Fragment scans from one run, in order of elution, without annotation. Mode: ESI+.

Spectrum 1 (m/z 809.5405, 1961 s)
mz:107.081 ab:24, mz:111.105 ab:25, mz:185.075 ab:25, mz:273.204 ab:22, mz:290.708 ab:30, mz:291.790 ab:37, mz:311.296 ab:118, mz:312.287 ab:25, mz:321.753 ab:28, mz:328.790 ab:21, mz:349.250 ab:21, mz:367.260 ab:36, mz:415.815 ab:22, mz:470.890 ab:25, mz:551.503 ab:36, mz:683.075 ab:26, mz:720.554 ab:25, mz:809.538 ab:999

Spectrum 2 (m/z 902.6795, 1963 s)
mz:87.040 ab:111, mz:89.051 ab:125, mz:111.133 ab:106, mz:117.090 ab:366, mz:123.114 ab:116, mz:133.084 ab:125, mz:309.184 ab:111, mz:312.206 ab:113, mz:340.334 ab:198, mz:353.220 ab:139, mz:605.469 ab:116, mz:618.423 ab:125, mz:850.393 ab:109, mz:885.636 ab:144, mz:886.646 ab:420, mz:887.672 ab:999, mz:888.658 ab:425, mz:899.999 ab:149

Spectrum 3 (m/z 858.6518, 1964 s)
mz:95.083 ab:77, mz:109.102 ab:41, mz:111.114 ab:70, mz:117.086 ab:64, mz:133.089 ab:154, mz:309.185 ab:42, mz:339.313 ab:43, mz:353.206 ab:42, mz:354.221 ab:40, mz:383.344 ab:51, mz:442.275 ab:52, mz:460.282 ab:49, mz:591.371 ab:52, mz:841.626 ab:122, mz:842.628 ab:999, mz:843.624 ab:270, mz:844.620 ab:67, mz:858.651 ab:746

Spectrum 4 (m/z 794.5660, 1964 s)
mz:113.053 ab:21, mz:123.110 ab:22, mz:148.084 ab:22, mz:297.263 ab:20, mz:299.234 ab:15, mz:310.211 ab:28, mz:387.770 ab:16, mz:400.271 ab:22, mz:431.345 ab:16, mz:531.303 ab:22, mz:541.399 ab:18, mz:599.416 ab:17, mz:621.229 ab:16, mz:624.402 ab:16, mz:729.262 ab:20, mz:776.641 ab:19, mz:790.580 ab:30, mz:794.563 ab:999

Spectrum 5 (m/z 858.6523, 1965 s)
mz:95.082 ab:57, mz:96.087 ab:69, mz:109.099 ab:84, mz:111.113 ab:61, mz:117.086 ab:74, mz:123.110 ab:50, mz:133.083 ab:235, mz:339.327 ab:90, mz:383.348 ab:97, mz:384.352 ab:88, mz:397.231 ab:49, mz:485.291 ab:41, mz:592.367 ab:44, mz:841.619 ab:120, mz:842.628 ab:999, mz:843.622 ab:501, mz:844.617 ab:108, mz:858.654 ab:853

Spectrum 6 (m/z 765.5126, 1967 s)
mz:117.097 ab:8, mz:126.117 ab:9, mz:164.130 ab:7, mz:262.182 ab:9, mz:280.209 ab:8, mz:291.228 ab:7, mz:309.214 ab:14, mz:311.297 ab:57, mz:320.346 ab:8, mz:351.315 ab:7, mz:353.196 ab:7, mz:424.029 ab:7, mz:669.438 ab:42, mz:704.467 ab:8, mz:720.466 ab:10, mz:749.980 ab:11, mz:762.112 ab:7, mz:765.509 ab:999

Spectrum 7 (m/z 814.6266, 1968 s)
mz:89.055 ab:18, mz:95.082 ab:34, mz:109.099 ab:28, mz:111.121 ab:25, mz:117.087 ab:31, mz:133.087 ab:35, mz:265.154 ab:18, mz:339.317 ab:40, mz:340.328 ab:21, mz:353.220 ab:19, mz:383.346 ab:33, mz:384.351 ab:17, mz:547.331 ab:25, mz:548.333 ab:26, mz:797.596 ab:176, mz:798.600 ab:339, mz:799.595 ab:100, mz:814.624 ab:999

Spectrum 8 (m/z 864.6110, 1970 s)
mz:116.073 ab:999, mz:197.154 ab:260, mz:328.135 ab:759, mz:380.201 ab:240, mz:426.166 ab:220, mz:473.096 ab:599, mz:500.315 ab:959, mz:503.327 ab:280, mz:505.490 ab:200, mz:512.515 ab:100, mz:549.515 ab:260, mz:635.508 ab:240, mz:757.469 ab:360, mz:765.865 ab:300, mz:830.696 ab:460

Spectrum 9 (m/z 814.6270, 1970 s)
mz:95.082 ab:33, mz:109.104 ab:14, mz:111.114 ab:30, mz:117.085 ab:13, mz:133.084 ab:37, mz:309.192 ab:19, mz:339.324 ab:49, mz:340.328 ab:15, mz:383.354 ab:34, mz:384.357 ab:22, mz:397.236 ab:13, mz:547.322 ab:19, mz:548.342 ab:17, mz:797.600 ab:176, mz:798.599 ab:277, mz:799.599 ab:97, mz:800.606 ab:20, mz:814.622 ab:999

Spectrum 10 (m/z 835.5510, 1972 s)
mz:115.073 ab:92, mz:268.061 ab:70, mz:283.308 ab:57, mz:295.238 ab:60, mz:307.283 ab:80, mz:313.268 ab:55, mz:329.232 ab:72, mz:389.293 ab:55, mz:394.799 ab:55, mz:443.845 ab:69, mz:444.769 ab:60, mz:445.474 ab:69, mz:483.359 ab:67, mz:563.349 ab:54, mz:563.486 ab:67, mz:616.460 ab:80, mz:621.420 ab:59, mz:835.547 ab:999

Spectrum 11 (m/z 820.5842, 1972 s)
mz:342.737 ab:32, mz:353.231 ab:23, mz:367.732 ab:27, mz:375.270 ab:27, mz:389.260 ab:27, mz:424.334 ab:24, mz:453.208 ab:26, mz:466.223 ab:20, mz:508.098 ab:31, mz:541.567 ab:28, mz:548.082 ab:22, mz:589.357 ab:24, mz:609.370 ab:26, mz:660.769 ab:20, mz:755.292 ab:24, mz:810.147 ab:22, mz:815.507 ab:19, mz:820.579 ab:999

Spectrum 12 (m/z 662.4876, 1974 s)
mz:117.090 ab:13, mz:625.415 ab:43, mz:626.422 ab:14, mz:642.503 ab:30, mz:659.545 ab:21, mz:660.453 ab:113, mz:660.930 ab:14, mz:662.488 ab:999

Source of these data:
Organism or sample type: Bacteria (unidentified marine isolate)
Acquired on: micrOTOF-Q II
Extract: ethyl acetate
Method: C18 reverse phase, ESI positive, micrOTOF-Q II
Insecticidal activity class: B
Material: bacterial culture extract
Medium: A1 liquid medium
Study: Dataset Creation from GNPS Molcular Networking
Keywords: Marine, Bacteria
